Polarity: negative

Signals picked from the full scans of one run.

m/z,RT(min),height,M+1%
1066.779,17.39,3.3e1,-
782.621,17.39,2.9e1,-
911.687,17.39,2.7e1,-
1150.848,17.39,2.6e1,-
1073.789,17.39,2.5e1,-
1118.792,17.39,2.4e1,-
485.276,17.40,4.2e1,-
1117.813,17.40,4.1e1,-
937.700,17.40,3.5e1,-
1103.789,17.40,2.8e1,-
955.722,17.40,2.2e1,-
1036.730,17.40,2.1e1,-
1034.729,17.40,2.0e1,-
1171.809,17.40,2.0e1,-
1123.831,17.40,1.9e1,-
896.701,17.40,1.9e1,-
811.571,17.40,1.5e1,-
943.695,17.41,4.8e1,-
781.606,17.41,4.7e1,-
1091.781,17.41,3.8e1,-
218.828,17.41,2.7e1,-
998.782,17.41,2.6e1,-
1148.852,17.42,2.3e1,-
1149.830,17.43,4.0e1,-
795.604,17.43,3.2e1,-
973.697,17.43,2.3e1,-
325.184,17.43,1.9e1,-
120.897,17.43,1.4e1,-
1065.796,17.44,4.8e1,-
1051.780,17.44,3.6e1,-
799.572,17.44,3.5e1,-
1155.802,17.44,3.1e1,-
877.659,17.44,1.9e1,-
235.816,17.44,1.6e1,-
768.642,17.44,1.5e1,-
931.666,17.45,5.1e1,-
711.505,17.45,4.6e1,-
1121.823,17.45,3.7e1,-
890.675,17.45,3.7e1,-
132.896,17.45,2.6e1,-
1122.850,17.45,2.6e1,-
933.683,17.45,2.4e1,-
236.816,17.45,2.2e1,-
1089.804,17.45,2.1e1,-
944.687,17.45,2.3e1,-
869.637,17.45,1.8e1,-
264.165,17.45,1.8e1,-
711.523,17.46,5.8e1,-
798.578,17.46,4.1e1,-
627.446,17.46,2.8e1,-
1093.821,17.46,2.7e1,-
1129.823,17.46,2.4e1,-
791.538,17.47,3.2e1,-
945.688,17.47,3.1e1,-
900.655,17.48,4.9e1,-
164.834,17.48,2.9e1,-
923.682,17.49,5.6e1,-
1091.801,17.49,4.3e1,-
767.621,17.49,3.6e1,-
712.530,17.49,3.5e1,-
829.615,17.49,3.4e1,-
132.907,17.49,2.0e1,-
656.497,17.49,1.9e1,-
1038.704,17.49,1.8e1,-
926.229,17.49,1.8e1,-
872.660,17.50,6.2e1,-
797.578,17.50,5.3e1,-
890.635,17.50,2.3e1,-
220.824,17.50,1.2e1,-
665.472,17.50,1.0e1,-
199.850,17.50,7.2e1,-
930.674,17.50,6.3e1,-
201.857,17.50,3.9e1,-
406.271,17.50,2.7e1,-
218.826,17.50,2.7e1,-
804.565,17.50,2.5e1,-
806.598,17.50,2.4e1,-
807.632,17.50,2.0e1,-
117.922,17.51,5.5e1,-
495.326,17.51,3.7e1,-
801.569,17.51,3.1e1,-
839.610,17.51,1.9e1,-
682.516,17.51,1.9e1,-
1119.841,17.52,4.8e1,-
643.434,17.52,3.5e1,-
775.564,17.52,2.6e1,-
958.703,17.52,1.6e1,-
924.708,17.53,3.5e1,-
1073.771,17.53,3.0e1,-
713.176,17.53,2.0e1,-
1074.799,17.53,1.8e1,-
1254.892,17.53,1.7e1,-
1191.842,17.53,1.4e1,-
1065.786,17.54,5.1e1,-
437.331,17.54,3.7e1,-
201.853,17.55,3.0e1,-
755.578,17.55,2.7e1,-
1037.745,17.55,2.5e1,-
895.684,17.55,2.4e1,-
977.731,17.55,1.6e1,-
263.162,17.56,6.9e1,-
1120.821,17.56,3.4e1,-
1092.810,17.56,2.6e1,-
998.759,17.56,2.6e1,-
1033.738,17.56,2.2e1,-
339.202,17.56,2.2e1,-
629.446,17.56,1.8e1,-
1011.761,17.56,1.8e1,-
1169.802,17.56,1.7e1,-
1107.821,17.56,5.7e1,-
787.562,17.56,2.9e1,-
1007.721,17.56,2.7e1,-
201.804,17.56,1.4e1,-
782.615,17.56,1.2e1,-
931.685,17.57,4.2e1,-
1079.782,17.57,3.6e1,-
979.702,17.57,2.6e1,-
293.176,17.57,2.2e1,-
1162.828,17.57,2.2e1,-
1169.851,17.57,1.9e1,-
113.925,17.58,4.9e1,-
1119.826,17.58,4.9e1,-
132.901,17.58,2.8e1,-
452.356,17.58,2.3e1,-
861.628,17.58,2.2e1,-
1127.805,17.58,1.6e1,-
668.508,17.58,1.5e1,-
871.657,17.59,7.4e1,-
890.645,17.59,2.3e1,-
775.585,17.59,1.7e1,-
468.314,17.59,1.7e1,-
798.577,17.60,3.6e1,-
769.400,17.60,2.2e1,-
1027.759,17.60,1.3e1,-
125.900,17.61,7.1e1,-
788.563,17.61,2.6e1,-
875.662,17.61,2.4e1,-
1061.787,17.61,2.0e1,-
530.432,17.61,7.3e1,-
485.278,17.61,5.4e1,-
859.591,17.61,5.2e1,57
761.610,17.61,2.3e1,-
1035.733,17.61,2.2e1,-
768.610,17.61,2.0e1,-
1137.831,17.62,3.8e1,-
911.680,17.62,2.5e1,-
737.567,17.62,2.4e1,-
114.936,17.62,1.6e1,-
873.674,17.63,4.7e1,-
943.683,17.63,2.9e1,-
339.198,17.63,2.1e1,-
846.609,17.64,2.7e1,-
927.682,17.65,2.9e1,-
935.677,17.65,2.7e1,-
531.442,17.65,2.3e1,-
711.511,17.66,5.0e1,-
1155.811,17.66,4.3e1,-
655.507,17.66,2.6e1,-
1127.788,17.66,2.4e1,-
800.576,17.66,2.2e1,-
924.713,17.67,4.4e1,-
918.684,17.67,4.1e1,-
144.918,17.67,3.8e1,-
1021.737,17.67,2.4e1,-
656.506,17.67,2.4e1,-
938.709,17.67,2.3e1,-
451.328,17.67,6.8e1,-
234.819,17.67,6.6e1,-
798.585,17.67,4.3e1,-
1155.792,17.67,3.2e1,93
527.434,17.67,3.0e1,-
137.889,17.67,2.7e1,-
830.623,17.67,1.7e1,-
1021.775,17.67,1.7e1,-
1164.842,17.67,1.0e1,-
1074.778,17.68,2.4e1,-
1145.831,17.68,1.3e1,-
467.319,17.69,5.7e1,-
1119.838,17.69,4.6e1,-
1035.761,17.69,3.3e1,-
861.608,17.69,3.2e1,-
725.516,17.69,2.5e1,-
1118.803,17.69,2.3e1,-
723.575,17.69,2.2e1,-
797.395,17.70,5.7e1,57
713.518,17.70,5.1e1,-
924.695,17.70,4.5e1,-
466.338,17.70,3.9e1,-
1139.792,17.70,3.3e1,-
218.821,17.70,2.9e1,-
998.790,17.70,2.8e1,-
132.904,17.70,2.8e1,-
1109.800,17.70,2.4e1,-
1163.842,17.70,2.1e1,-
1123.815,17.70,2.0e1,-
653.503,17.70,2.0e1,-
480.327,17.70,1.4e1,-
871.644,17.71,4.6e1,-
761.592,17.71,2.6e1,-
635.423,17.71,2.3e1,-
